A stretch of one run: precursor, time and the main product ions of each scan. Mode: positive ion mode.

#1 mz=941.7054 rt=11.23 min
211.141[10]
242.096[8]
243.213[9]
269.203[9]
355.076[9]
365.375[8]
378.203[11]
390.197[9]
448.339[9]
663.280[9]
666.513[10]
689.541[9]
745.596[8]
763.883[8]
797.616[9]
805.671[8]
812.608[9]
812.943[9]
851.560[8]
875.634[12]
880.650[9]
885.725[10]
937.502[16]
938.768[13]
939.521[14]
939.664[9]
939.734[11]
941.710[100]

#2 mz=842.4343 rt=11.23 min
203.141[11]
219.014[9]
227.134[6]
231.125[7]
233.175[7]
305.215[6]
307.192[9]
311.293[35]
312.297[14]
334.126[6]
361.160[7]
437.279[6]
480.322[7]
483.126[6]
542.390[7]
631.455[6]
712.526[6]
722.464[9]
727.368[8]
762.528[6]
775.590[7]
807.566[9]
839.581[9]
839.614[7]
840.466[21]
840.602[9]
840.682[9]
842.436[100]

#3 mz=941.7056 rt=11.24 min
225.015[5]
231.113[6]
249.220[5]
273.173[5]
359.032[5]
377.204[9]
380.216[6]
453.295[6]
461.289[5]
531.416[5]
545.349[5]
587.250[6]
592.496[8]
629.363[6]
663.276[9]
694.535[6]
700.053[6]
729.513[6]
752.541[5]
795.615[5]
797.582[7]
812.616[12]
937.560[5]
938.650[11]
938.733[8]
939.548[6]
939.687[24]
941.703[100]

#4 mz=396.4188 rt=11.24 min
176.043[4]
217.032[4]
231.048[6]
296.940[3]
325.196[3]
361.162[5]
394.143[6]
394.214[5]
394.339[3]
394.416[6]
396.418[100]

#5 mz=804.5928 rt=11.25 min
175.107[8]
187.150[10]
203.061[7]
292.116[7]
308.160[8]
312.259[8]
342.149[7]
354.275[9]
433.316[12]
465.242[7]
504.255[9]
506.324[8]
575.489[8]
600.493[7]
623.495[16]
673.451[8]
692.475[7]
693.444[8]
745.593[15]
748.478[8]
751.491[8]
771.658[8]
774.603[8]
800.519[9]
801.619[11]
802.590[15]
802.658[15]
804.592[100]

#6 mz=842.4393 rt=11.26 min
183.093[10]
231.115[10]
233.134[9]
244.112[13]
253.071[11]
265.169[10]
311.297[40]
377.224[11]
459.346[9]
494.236[19]
532.315[10]
561.439[11]
565.320[12]
568.389[11]
600.381[12]
605.463[13]
712.583[10]
720.542[15]
781.556[14]
782.581[11]
811.495[10]
824.428[16]
825.567[11]
826.350[10]
839.595[13]
840.479[27]
840.607[25]
842.451[100]

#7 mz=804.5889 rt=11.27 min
184.071[7]
263.013[5]
271.199[7]
299.062[6]
333.204[7]
345.191[6]
379.217[5]
406.222[9]
414.318[5]
469.384[5]
472.399[5]
519.499[5]
591.459[6]
602.529[6]
619.481[6]
623.514[13]
673.462[12]
692.467[20]
713.496[5]
735.452[6]
743.490[7]
747.489[9]
763.599[5]
775.561[5]
785.575[7]
801.598[8]
802.593[7]
804.596[100]

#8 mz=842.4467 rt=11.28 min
206.901[26]
251.218[22]
287.198[21]
311.295[40]
353.262[23]
423.254[23]
479.181[28]
495.254[25]
519.420[35]
563.514[25]
567.274[27]
602.479[46]
610.299[22]
640.519[25]
715.354[23]
723.415[22]
726.392[33]
727.357[23]
780.565[23]
782.539[22]
815.517[23]
839.448[21]
839.619[41]
839.656[44]
839.716[22]
840.454[100]
840.637[36]
840.699[32]

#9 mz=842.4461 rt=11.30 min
184.071[12]
211.144[13]
244.118[18]
341.016[14]
347.218[14]
367.245[14]
389.335[11]
391.334[14]
410.395[15]
471.355[11]
563.356[12]
595.385[14]
596.292[12]
610.302[13]
662.598[12]
672.666[16]
674.567[12]
674.658[12]
709.561[13]
726.339[11]
727.368[13]
762.501[11]
838.296[11]
839.626[18]
840.173[11]
840.458[74]
840.660[46]
842.450[100]

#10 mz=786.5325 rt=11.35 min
184.073[40]
185.074[4]
204.125[4]
263.238[6]
311.216[4]
320.252[6]
381.357[4]
439.198[4]
467.380[4]
467.401[5]
481.357[5]
491.374[9]
493.381[4]
495.267[27]
496.271[10]
529.355[7]
551.327[100]
552.333[34]
553.341[9]
607.390[91]
608.391[36]
609.401[10]
663.456[25]
664.461[15]
665.459[4]
718.706[4]
783.571[6]
784.664[4]

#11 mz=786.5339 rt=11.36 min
184.076[13]
186.085[4]
313.208[3]
379.250[4]
439.210[4]
467.366[5]
489.347[5]
495.267[44]
496.271[26]
497.261[5]
512.411[4]
551.331[57]
552.328[51]
553.333[10]
575.518[4]
607.390[100]
608.394[42]
609.400[15]
618.467[4]
663.455[37]
664.457[15]
665.333[4]
665.461[9]
669.344[3]
719.361[4]
719.636[10]
749.378[3]
782.626[4]

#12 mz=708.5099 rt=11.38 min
207.121[4]
245.121[5]
319.188[4]
336.201[5]
351.174[4]
380.388[3]
439.200[16]
494.286[4]
495.266[87]
496.271[30]
497.276[4]
551.270[3]
551.329[100]
552.329[41]
553.323[9]
591.539[4]
607.390[77]
608.390[30]
609.395[12]
619.156[3]
663.454[17]
664.463[14]
665.451[4]
680.687[4]
687.449[5]
688.448[4]
705.439[5]
706.588[3]

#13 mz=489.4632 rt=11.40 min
167.049[20]
233.192[12]
299.072[8]
305.319[8]
473.074[11]
487.273[9]
487.303[9]
487.356[11]
487.437[31]
489.464[100]

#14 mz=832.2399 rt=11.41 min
221.086[7]
223.066[8]
225.044[14]
239.096[22]
240.093[9]
281.052[21]
285.010[20]
299.060[27]
300.061[8]
301.059[6]
313.112[6]
341.016[9]
342.026[6]
355.070[100]
356.070[29]
357.069[14]
358.074[6]
359.031[29]
371.099[6]
415.036[26]
417.039[6]
418.988[8]
429.092[19]
828.458[8]
829.469[16]
829.613[15]
830.456[15]
830.632[9]

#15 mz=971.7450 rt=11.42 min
245.229[8]
432.281[9]
436.049[8]
477.276[9]
503.365[11]
551.015[7]
573.379[8]
596.208[9]
629.440[9]
645.458[8]
655.503[10]
657.495[14]
685.521[8]
701.496[8]
715.517[10]
729.551[7]
743.543[11]
799.598[14]
801.620[8]
817.624[11]
829.626[9]
882.737[7]
953.728[15]
967.711[10]
968.714[12]
969.666[10]
969.737[53]
971.735[100]

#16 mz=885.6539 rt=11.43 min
193.205[4]
202.148[6]
213.110[4]
220.140[4]
223.097[4]
247.130[4]
319.164[5]
352.095[4]
435.331[3]
449.319[5]
465.314[3]
489.371[4]
489.448[5]
495.439[4]
548.235[4]
575.240[4]
576.422[4]
591.256[4]
607.257[21]
608.260[14]
641.494[4]
644.463[4]
752.351[4]
769.608[4]
788.728[4]
861.024[5]
882.536[5]
885.650[100]

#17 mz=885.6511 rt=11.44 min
175.151[6]
222.978[5]
317.175[4]
323.179[6]
325.315[7]
332.181[4]
370.996[5]
401.245[5]
417.215[5]
428.167[5]
542.458[5]
547.237[9]
548.222[5]
548.255[4]
576.509[4]
592.442[5]
607.249[23]
608.264[14]
609.263[7]
610.266[9]
619.491[5]
622.337[5]
785.623[9]
787.645[5]
883.620[5]
883.669[5]
883.741[4]
885.646[100]

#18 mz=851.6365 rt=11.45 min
185.133[6]
205.123[5]
260.166[6]
299.063[15]
349.312[6]
355.067[21]
355.237[7]
356.065[7]
361.029[6]
374.187[7]
381.222[5]
405.220[6]
409.249[6]
415.040[8]
430.358[8]
445.119[6]
485.352[6]
522.325[7]
537.350[6]
719.637[6]
764.522[6]
800.639[6]
807.991[26]
809.044[6]
847.644[28]
848.667[25]
849.670[19]
851.636[100]

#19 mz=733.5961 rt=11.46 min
177.187[4]
184.074[4]
213.187[5]
233.118[4]
251.187[4]
267.261[4]
307.202[3]
310.113[4]
339.414[4]
351.340[3]
353.220[4]
355.286[4]
389.049[4]
433.310[3]
469.363[5]
489.422[3]
530.437[4]
532.438[4]
597.489[4]
663.143[4]
663.547[5]
676.611[4]
729.532[6]
730.443[8]
731.529[4]
731.599[5]
731.698[4]
733.590[100]

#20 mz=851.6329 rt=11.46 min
193.107[4]
255.232[4]
267.002[4]
288.137[4]
317.169[4]
325.281[4]
341.040[6]
355.069[8]
363.029[4]
395.259[5]
491.468[4]
521.371[4]
539.406[5]
564.340[4]
597.491[7]
637.518[4]
685.540[4]
700.485[5]
707.539[4]
721.461[4]
807.998[15]
809.005[7]
835.641[5]
847.669[20]
848.652[17]
848.727[6]
849.648[20]
851.637[100]

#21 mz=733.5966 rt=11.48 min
200.086[5]
233.176[4]
238.219[4]
257.231[5]
259.244[8]
317.088[4]
399.365[5]
406.246[5]
433.309[6]
434.317[6]
435.323[6]
437.206[4]
438.349[4]
471.310[5]
477.391[4]
561.495[5]
573.436[4]
607.387[4]
718.824[4]
730.467[10]
730.526[5]
730.569[6]
730.616[8]
730.719[9]
731.417[4]
731.530[5]
731.608[8]
733.591[100]

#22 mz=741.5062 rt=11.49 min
184.072[3]
215.102[3]
238.183[5]
261.172[3]
302.266[3]
310.127[3]
375.245[3]
411.381[4]
433.237[5]
505.444[4]
506.455[3]
508.296[3]
509.289[3]
551.496[3]
570.386[4]
577.486[3]
623.536[3]
641.543[4]
678.514[3]
694.751[4]
709.480[3]
712.555[3]
737.569[3]
738.411[10]
739.412[12]
739.542[4]
739.592[4]
741.506[100]

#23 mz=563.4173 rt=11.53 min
181.052[5]
282.276[3]
285.213[4]
308.154[3]
310.309[3]
310.338[4]
505.457[100]
505.550[4]
505.965[3]
506.464[51]
507.453[3]
518.436[2]
529.431[5]
561.122[3]
561.310[12]
561.384[3]
561.451[14]
561.497[7]
561.567[3]

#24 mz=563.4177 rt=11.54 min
176.048[5]
221.026[3]
277.041[3]
282.276[10]
308.284[3]
317.176[4]
362.063[4]
410.442[4]
505.457[100]
505.702[2]
505.741[3]
506.456[27]
507.463[13]
509.679[5]
511.843[2]
560.390[4]
560.512[7]
561.122[5]
561.319[7]
561.448[32]
561.538[3]

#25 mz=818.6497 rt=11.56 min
267.089[7]
327.139[5]
355.069[6]
369.162[5]
406.339[7]
433.218[5]
465.283[5]
486.986[5]
505.466[6]
519.390[5]
575.507[8]
615.487[8]
618.488[5]
662.527[10]
663.563[5]
664.543[12]
687.478[6]
693.497[6]
706.530[23]
707.524[12]
764.874[5]
784.595[5]
798.604[5]
814.634[8]
815.597[11]
816.594[10]
816.633[8]
818.646[100]

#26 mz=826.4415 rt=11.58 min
221.081[3]
239.241[3]
317.104[4]
342.995[4]
359.204[4]
370.213[3]
389.190[4]
416.324[5]
471.342[11]
477.317[27]
478.310[8]
489.357[5]
490.369[3]
503.367[4]
534.261[3]
537.268[4]
574.484[4]
577.518[3]
629.512[3]
662.613[4]
686.530[3]
695.555[4]
706.622[4]
727.580[9]
728.593[4]
794.557[3]
824.672[12]
826.442[100]

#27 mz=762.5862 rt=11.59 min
180.061[5]
184.072[16]
185.078[6]
229.153[5]
256.140[5]
262.154[5]
297.063[4]
324.233[4]
336.212[8]
351.250[12]
420.265[6]
441.278[4]
449.349[6]
504.422[4]
604.445[5]
606.473[19]
608.483[7]
650.461[23]
651.467[6]
652.459[5]
694.598[9]
695.588[9]
706.631[79]
707.636[26]
708.635[6]
759.544[5]
760.642[6]
762.586[100]

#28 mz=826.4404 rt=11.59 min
195.092[4]
251.197[4]
317.256[4]
324.996[4]
339.302[4]
390.247[4]
395.203[5]
415.324[4]
466.355[3]
467.371[4]
471.354[5]
477.323[17]
478.324[3]
489.295[4]
489.355[6]
490.359[6]
504.377[4]
531.444[3]
573.475[8]
589.496[3]
707.631[6]
727.582[5]
822.590[6]
823.606[6]
824.431[4]
824.615[5]
824.725[4]
826.439[100]

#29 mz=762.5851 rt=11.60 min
184.073[22]
199.157[5]
235.151[5]
253.152[5]
289.174[6]
299.196[8]
337.210[9]
380.215[6]
408.197[5]
433.311[5]
465.405[5]
475.243[5]
475.327[5]
492.338[7]
494.344[10]
575.497[5]
604.447[7]
605.454[6]
606.470[21]
607.472[7]
650.456[29]
694.588[16]
695.599[10]
706.634[56]
707.636[30]
758.627[5]
759.693[5]
762.589[100]

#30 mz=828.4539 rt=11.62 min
214.135[7]
221.083[6]
239.093[10]
261.217[6]
272.118[6]
281.048[9]
299.060[16]
315.228[7]
316.159[6]
341.010[8]
355.072[46]
389.230[7]
415.046[6]
429.086[10]
555.019[6]
611.467[7]
616.497[6]
705.502[7]
706.631[9]
720.961[6]
757.504[6]
771.585[6]
798.590[7]
825.629[13]
825.922[6]
826.435[100]
826.615[6]
828.452[68]

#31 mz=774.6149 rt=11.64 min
184.071[8]
223.070[10]
247.067[11]
293.233[8]
299.264[9]
307.096[13]
355.067[24]
356.075[11]
372.101[16]
389.367[8]
446.426[12]
474.257[11]
496.436[10]
531.399[8]
537.255[10]
649.466[9]
706.628[100]
707.639[83]
711.529[12]
718.605[14]
729.609[12]
730.607[8]
739.413[12]
757.513[9]
770.432[9]
771.770[8]
772.601[8]
774.622[31]

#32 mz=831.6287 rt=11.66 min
221.090[12]
222.088[8]
225.047[19]
227.022[8]
233.189[8]
241.136[9]
273.276[9]
299.066[16]
300.062[9]
337.162[8]
341.022[21]
355.070[23]
356.068[21]
359.030[12]
360.033[12]
418.026[8]
430.080[8]
531.371[8]
535.403[9]
611.480[8]
706.633[21]
721.407[8]
769.593[8]
827.453[19]
828.444[63]
829.462[42]
829.616[73]
831.630[100]

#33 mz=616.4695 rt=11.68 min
174.987[6]
225.041[4]
253.162[5]
290.214[6]
315.157[4]
417.376[3]
427.347[4]
433.429[5]
462.457[4]
560.523[3]
587.769[2]
613.320[4]
613.558[4]
614.478[8]
616.467[100]

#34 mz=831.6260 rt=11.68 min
209.110[7]
227.140[7]
239.095[11]
285.017[7]
355.069[39]
356.075[17]
357.070[13]
367.255[8]
393.133[8]
400.991[12]
429.088[10]
430.087[7]
487.346[9]
489.043[11]
573.385[8]
589.140[7]
659.493[8]
706.630[15]
712.561[9]
762.608[8]
771.664[7]
827.440[21]
828.135[11]
828.452[56]
828.628[8]
829.470[36]
829.619[100]
831.630[46]

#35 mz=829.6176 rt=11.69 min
179.071[7]
189.134[5]
193.085[6]
228.163[7]
239.095[6]
299.059[7]
317.175[5]
317.212[6]
338.276[5]
377.226[6]
400.251[5]
415.038[11]
453.327[6]
482.411[5]
495.391[5]
545.348[6]
549.442[6]
577.497[7]
579.359[5]
674.483[5]
706.628[12]
769.542[6]
826.435[70]
827.444[84]
827.601[6]
827.644[10]
827.690[8]
829.615[100]

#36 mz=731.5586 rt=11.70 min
195.003[7]
242.082[9]
261.181[8]
283.252[7]
297.028[8]
301.173[8]
304.233[8]
319.224[13]
321.253[9]
334.209[10]
341.040[8]
347.343[8]
359.199[7]
361.032[9]
400.214[8]
433.307[100]
433.362[14]
434.310[56]
435.317[7]
499.236[7]
589.527[9]
630.582[9]
667.615[7]
728.422[49]
729.437[12]
729.539[46]
729.610[15]
731.553[39]

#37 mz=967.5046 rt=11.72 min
309.099[6]
349.272[8]
429.152[8]
473.169[6]
477.255[7]
491.385[7]
538.221[7]
555.241[8]
614.253[6]
631.260[71]
632.259[22]
633.250[8]
653.241[22]
687.528[8]
720.517[7]
838.592[12]
839.581[8]
872.523[17]
904.506[7]
909.550[100]
910.550[57]
911.555[22]
911.660[6]
928.746[6]
963.715[8]
964.647[6]
965.574[10]
965.785[12]

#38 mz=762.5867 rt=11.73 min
184.074[22]
337.213[4]
349.233[19]
360.023[4]
373.257[4]
392.281[6]
400.238[4]
429.336[4]
433.306[16]
434.305[13]
464.280[4]
465.267[4]
494.354[5]
538.343[4]
574.407[4]
606.480[9]
607.468[6]
650.467[14]
651.462[13]
706.633[12]
707.617[5]
729.562[5]
758.628[5]
759.552[18]
759.639[6]
760.557[16]
760.644[5]
762.590[100]

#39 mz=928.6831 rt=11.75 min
197.081[4]
215.167[5]
263.163[4]
290.184[4]
295.189[6]
307.115[6]
334.170[4]
355.067[10]
398.309[4]
429.090[4]
431.242[4]
479.252[4]
505.477[5]
591.257[8]
650.277[8]
651.277[7]
652.283[7]
799.558[6]
803.562[5]
868.664[5]
924.628[6]
925.542[23]
925.644[5]
925.720[29]
926.561[24]
926.692[13]
926.756[6]
928.681[100]

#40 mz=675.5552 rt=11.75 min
205.133[3]
217.191[4]
223.089[3]
257.085[3]
271.119[3]
430.333[1]
432.056[2]
438.235[2]
445.378[2]
515.433[2]
521.488[2]
549.273[2]
561.228[3]
575.497[3]
586.296[2]
617.458[2]
619.372[4]
654.488[4]
656.393[5]
658.790[2]
672.644[3]
673.466[5]
673.529[3]
673.594[3]
673.655[2]
675.553[100]

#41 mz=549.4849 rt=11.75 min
235.085[10]
279.160[7]
305.146[9]
380.423[7]
445.432[6]
448.235[3]
503.363[8]
517.503[6]
532.554[8]
533.334[6]
547.507[9]
549.487[100]

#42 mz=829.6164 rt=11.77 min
204.059[6]
227.032[8]
231.178[6]
299.062[8]
301.177[7]
317.200[6]
323.125[7]
344.231[7]
355.063[18]
364.287[7]
379.201[10]
407.192[5]
410.176[8]
482.407[6]
545.507[8]
573.377[8]
612.534[6]
647.467[6]
706.651[10]
797.624[30]
798.624[7]
826.433[67]
826.516[7]
826.789[7]
827.449[58]
827.598[8]
827.695[6]
829.617[100]

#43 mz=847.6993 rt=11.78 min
205.009[3]
355.071[3]
356.057[5]
413.060[4]
422.252[4]
463.263[3]
467.357[3]
593.445[3]
611.398[3]
613.489[4]
624.522[3]
640.923[3]
676.553[4]
697.536[4]
719.502[13]
720.505[5]
735.540[3]
808.017[10]
831.626[4]
843.475[6]
844.104[5]
844.470[21]
844.623[5]
845.451[7]
845.526[4]
845.571[6]
845.616[11]
847.700[100]

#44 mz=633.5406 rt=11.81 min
237.110[4]
243.207[4]
287.013[4]
393.223[5]
422.982[4]
491.353[4]
548.458[3]
570.485[3]
572.568[3]
577.537[3]
581.216[3]
584.609[4]
597.489[2]
600.567[3]
601.298[5]
616.627[2]
630.396[3]
630.491[3]
630.578[2]
630.650[3]
631.295[4]
631.400[3]
631.464[9]
631.507[3]
631.549[7]
631.582[5]
631.656[2]
633.542[100]

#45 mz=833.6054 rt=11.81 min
197.130[10]
231.117[6]
274.047[6]
285.095[14]
299.057[10]
300.058[7]
307.076[6]
355.063[9]
359.026[8]
376.177[7]
391.282[7]
395.248[6]
429.195[10]
448.271[6]
707.495[7]
773.576[9]
777.586[8]
797.613[52]
798.618[33]
799.640[6]
829.455[10]
829.616[9]
830.466[20]
831.459[18]
831.522[6]
831.594[37]
832.100[6]
833.609[100]

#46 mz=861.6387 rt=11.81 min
207.061[6]
219.154[6]
237.080[22]
238.078[13]
239.075[6]
299.069[5]
353.172[4]
359.018[5]
587.281[4]
605.403[6]
736.553[5]
761.445[5]
797.617[5]
804.461[5]
805.577[6]
819.264[6]
822.299[5]
846.659[7]
853.581[5]
857.442[6]
857.640[4]
858.442[11]
858.474[9]
858.684[11]
859.482[17]
859.593[6]
859.662[6]
861.642[100]

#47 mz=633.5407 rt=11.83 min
177.081[1]
197.068[1]
235.091[1]
265.192[1]
348.295[1]
361.029[1]
362.273[1]
573.477[1]
590.293[1]
602.603[1]
615.610[1]
630.432[1]
630.500[1]
630.585[3]
631.406[2]
631.521[3]
631.591[2]
633.540[100]

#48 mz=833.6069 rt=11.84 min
239.099[6]
243.215[4]
267.088[23]
268.088[5]
285.100[38]
288.101[5]
295.105[7]
299.059[6]
345.204[5]
355.084[6]
416.033[8]
593.421[5]
617.470[5]
719.479[8]
721.489[12]
772.602[5]
773.584[19]
774.601[5]
797.619[15]
799.631[5]
808.008[9]
817.577[5]
829.459[14]
829.513[5]
830.453[9]
831.471[10]
831.584[28]
833.614[100]

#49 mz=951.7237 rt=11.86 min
207.067[4]
223.064[5]
237.079[100]
238.081[21]
238.216[4]
239.077[10]
251.242[5]
312.100[5]
315.118[3]
386.114[5]
415.297[3]
429.093[4]
480.287[4]
501.363[4]
503.018[4]
615.482[4]
616.509[4]
634.502[4]
653.492[4]
861.679[4]
876.591[3]
895.300[3]
895.747[4]
947.732[4]
947.782[4]
949.565[6]
949.697[23]
951.722[92]

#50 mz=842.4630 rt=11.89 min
204.151[8]
261.226[11]
303.186[11]
313.176[5]
403.212[5]
435.460[6]
497.401[7]
503.300[5]
565.370[8]
577.213[5]
598.403[7]
602.247[5]
608.321[5]
639.489[12]
705.529[6]
736.596[6]
743.356[7]
767.617[5]
808.614[8]
810.654[5]
816.757[7]
837.911[5]
839.555[6]
839.635[10]
840.443[44]
840.646[12]
840.719[6]
842.463[100]

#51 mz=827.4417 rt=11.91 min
205.054[8]
221.084[8]
222.089[8]
231.119[11]
247.058[18]
249.079[9]
253.108[8]
265.069[10]
266.074[14]
267.085[36]
280.261[11]
283.078[32]
285.099[24]
307.077[13]
311.281[8]
315.164[8]
318.054[10]
365.361[8]
395.202[10]
398.166[11]
406.273[9]
461.397[9]
476.406[12]
628.629[10]
709.541[9]
823.633[12]
825.672[10]
827.445[100]

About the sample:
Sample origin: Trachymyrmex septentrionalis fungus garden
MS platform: maXis
This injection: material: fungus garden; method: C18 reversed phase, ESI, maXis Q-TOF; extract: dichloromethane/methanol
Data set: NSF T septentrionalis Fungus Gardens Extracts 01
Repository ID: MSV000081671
